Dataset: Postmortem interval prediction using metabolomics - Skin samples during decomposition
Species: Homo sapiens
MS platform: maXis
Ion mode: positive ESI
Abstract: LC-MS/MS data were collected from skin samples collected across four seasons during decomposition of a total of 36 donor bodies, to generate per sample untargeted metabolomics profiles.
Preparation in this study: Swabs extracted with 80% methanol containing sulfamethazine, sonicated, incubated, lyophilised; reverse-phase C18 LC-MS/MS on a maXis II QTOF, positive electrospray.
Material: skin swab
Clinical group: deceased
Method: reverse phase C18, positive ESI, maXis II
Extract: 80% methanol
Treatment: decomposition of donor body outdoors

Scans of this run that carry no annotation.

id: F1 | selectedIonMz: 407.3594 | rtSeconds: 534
mz        int
139.115   190
150.138   177
163.073   170
187.153   168
203.148   209
203.178   1000
204.176   360
217.192   336
405.170   177
405.314   218

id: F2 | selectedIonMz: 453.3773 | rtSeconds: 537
mz        int
86.086    182
151.144   179
189.166   187
191.180   226
203.173   280
273.186   231
338.339   169
393.344   261
417.312   179
453.375   1000

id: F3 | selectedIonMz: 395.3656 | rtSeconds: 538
mz        int
109.100   555
117.070   564
133.096   954
146.104   618
163.139   536
173.127   600
187.141   518
323.225   673
337.098   737
393.361   1000

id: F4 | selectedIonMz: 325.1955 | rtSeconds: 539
mz        int
109.060   161
155.011   198
183.137   138
185.105   84
325.199   1000

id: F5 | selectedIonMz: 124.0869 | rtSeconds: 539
mz        int
123.093   32
124.044   134
124.087   1000
124.287   19

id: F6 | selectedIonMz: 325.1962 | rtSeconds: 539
mz        int
108.992   103
113.059   154
167.105   77
212.232   83
259.205   133
261.885   87
267.127   77
323.094   97
323.159   65
325.196   1000

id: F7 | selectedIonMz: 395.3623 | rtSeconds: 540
mz        int
119.082   341
175.144   221
190.162   247
228.190   210
292.298   217
311.229   251
337.108   375
338.242   236
393.318   326
395.362   1000

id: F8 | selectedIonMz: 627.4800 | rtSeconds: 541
mz        int
91.052    473
137.129   459
170.112   664
269.133   521
369.192   452
412.358   534
426.330   445
439.384   521
480.355   514
625.481   1000

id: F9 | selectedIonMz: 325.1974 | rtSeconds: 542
mz        int
119.870   99
163.146   50
213.014   97
267.044   101
267.125   103
268.994   141
269.161   48
325.198   1000

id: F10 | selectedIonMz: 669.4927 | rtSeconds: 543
mz        int
210.110   36
213.114   40
227.201   42
365.135   61
411.253   41
414.292   40
469.315   38
509.375   36
667.527   53
669.485   1000

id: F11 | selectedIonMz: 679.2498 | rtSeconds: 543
mz        int
124.088   100
181.053   103
189.123   108
337.103   668
338.103   108
339.110   96
365.140   1000
366.141   232
443.326   83
676.460   84

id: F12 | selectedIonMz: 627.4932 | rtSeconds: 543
mz        int
142.121   115
170.090   197
170.114   449
183.167   144
426.319   1000
427.313   352
427.331   365
428.319   167
439.380   427
625.484   160

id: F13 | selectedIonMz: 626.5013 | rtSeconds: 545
mz        int
170.109   323
370.258   188
411.355   128
426.268   141
426.318   1000
427.306   298
427.336   213
439.380   508
444.333   133
623.516   185

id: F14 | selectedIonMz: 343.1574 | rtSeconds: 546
mz        int
127.078   126
163.077   1000
164.066   132
164.084   89
165.081   182
177.104   80
195.125   70
327.305   98
341.260   67
341.285   74

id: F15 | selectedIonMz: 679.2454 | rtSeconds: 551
mz        int
171.076   52
233.188   66
291.187   68
337.055   94
337.106   367
338.116   129
365.132   1000
366.131   194
367.138   59
677.401   57

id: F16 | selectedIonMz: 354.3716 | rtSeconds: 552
mz        int
111.111   1000
187.147   932
352.191   480
352.306   343

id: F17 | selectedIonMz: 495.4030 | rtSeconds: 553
mz        int
114.093   211
140.071   96
175.150   102
215.131   171
235.198   77
316.792   79
317.317   127
417.361   84
475.429   100
495.401   1000

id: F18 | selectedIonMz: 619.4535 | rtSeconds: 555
mz        int
211.130   74
237.114   104
237.145   118
238.145   90
265.171   78
383.294   99
395.360   116
476.352   97
617.429   117
619.452   1000

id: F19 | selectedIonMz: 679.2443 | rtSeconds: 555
mz        int
115.080   66
189.138   60
283.267   106
337.102   765
338.108   145
365.130   1000
366.140   402
443.303   61
677.496   70
677.525   95

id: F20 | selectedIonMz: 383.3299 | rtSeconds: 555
mz        int
139.152   675
149.127   831
161.092   831
172.131   792
175.104   675
176.105   1000
189.115   688
217.177   792
338.337   805
365.340   922

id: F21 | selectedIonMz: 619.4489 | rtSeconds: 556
mz        int
159.090   87
174.139   84
257.231   90
384.309   120
405.299   128
439.378   90
475.326   154
505.366   84
617.231   115
619.455   1000

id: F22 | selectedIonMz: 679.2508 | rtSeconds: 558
mz        int
162.133   37
309.271   57
337.104   460
338.064   38
338.109   68
361.249   47
365.137   1000
366.139   196
677.510   50
677.537   46

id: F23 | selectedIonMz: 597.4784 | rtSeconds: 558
mz        int
123.116   282
163.147   209
291.213   231
355.273   271
383.312   1000
411.347   292
439.372   395
453.323   379
453.369   506
454.371   252

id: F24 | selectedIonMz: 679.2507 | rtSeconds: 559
mz        int
283.227   53
283.262   129
337.102   546
338.096   98
365.138   1000
366.143   153
676.490   59
676.605   72
676.644   72
677.527   87

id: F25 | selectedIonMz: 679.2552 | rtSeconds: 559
mz        int
241.175   51
265.150   71
283.258   133
337.103   554
365.032   51
365.132   1000
366.132   156
676.540   53
677.481   62
677.530   89

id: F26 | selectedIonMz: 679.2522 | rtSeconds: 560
mz        int
227.199   59
255.229   75
283.265   151
337.105   498
338.108   132
365.133   1000
366.138   189
367.148   50
676.601   55
677.532   144

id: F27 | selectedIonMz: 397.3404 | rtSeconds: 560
mz        int
87.019    331
93.064    322
117.073   302
201.158   229
205.186   220
215.147   241
215.163   274
262.237   253
339.294   274
395.363   1000

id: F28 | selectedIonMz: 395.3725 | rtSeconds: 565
mz        int
81.074    329
95.083    352
143.110   279
161.124   256
177.108   233
337.107   247
377.318   260
379.335   493
393.201   324
395.372   1000

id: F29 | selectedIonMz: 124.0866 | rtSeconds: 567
mz        int
105.854   16
124.087   1000

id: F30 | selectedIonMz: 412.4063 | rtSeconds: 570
mz        int
93.075    1000
97.109    380
109.105   670
125.127   430
163.071   500
163.145   450
237.224   440
296.341   620
369.382   540
410.348   430

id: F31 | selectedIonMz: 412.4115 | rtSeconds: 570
mz        int
97.102    86
128.107   74
198.228   78
241.257   104
245.194   70
247.243   90
395.370   96
410.319   116
410.347   154
412.410   1000

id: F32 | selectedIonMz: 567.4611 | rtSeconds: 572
mz        int
141.134   24
175.134   25
228.208   25
235.234   23
255.208   24
335.261   27
339.227   30
565.496   23
565.557   38
567.461   1000

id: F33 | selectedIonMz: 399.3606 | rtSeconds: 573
mz        int
98.106    65
137.131   77
161.137   126
162.147   71
340.359   62
379.356   69
381.146   63
397.211   67
397.299   84
399.364   1000

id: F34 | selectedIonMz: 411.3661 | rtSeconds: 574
mz        int
109.113   75
121.103   141
135.103   67
161.099   68
164.117   66
189.117   75
192.171   67
205.164   70
275.268   72
411.363   1000

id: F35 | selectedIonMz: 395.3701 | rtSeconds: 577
mz        int
107.081   843
125.095   714
125.111   629
143.053   586
153.167   800
159.110   686
213.169   700
255.125   943
337.110   1000
378.255   700

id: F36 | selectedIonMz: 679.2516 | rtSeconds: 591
mz        int
127.078   25
170.117   23
337.046   48
337.103   478
338.099   114
339.105   23
365.136   1000
366.130   194
367.133   41
677.533   40

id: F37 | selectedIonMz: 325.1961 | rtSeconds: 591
mz        int
174.991   69
200.046   62
257.087   89
306.208   64
323.167   70
323.215   51
325.196   1000

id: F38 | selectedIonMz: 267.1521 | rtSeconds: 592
mz        int
82.940    1000
105.034   809

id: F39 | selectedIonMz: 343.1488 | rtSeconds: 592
mz        int
163.036   64
163.076   1000
341.262   77
341.286   66

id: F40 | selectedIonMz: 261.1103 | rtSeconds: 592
mz        int
260.234   15
261.010   25
261.063   113
261.110   1000

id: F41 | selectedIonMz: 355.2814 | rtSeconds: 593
mz        int
112.011   73
222.038   90
230.126   88
296.051   28
355.282   1000

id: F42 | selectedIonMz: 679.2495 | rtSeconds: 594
mz        int
283.250   10
336.973   10
337.104   451
337.178   10
338.055   22
338.100   81
365.135   1000
366.089   35
366.141   137
367.131   29

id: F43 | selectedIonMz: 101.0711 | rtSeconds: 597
mz        int
100.944   116
101.070   1000

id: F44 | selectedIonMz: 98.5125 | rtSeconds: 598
mz        int
87.008    252
90.308    35
90.579    152
97.011    255
98.515    1000
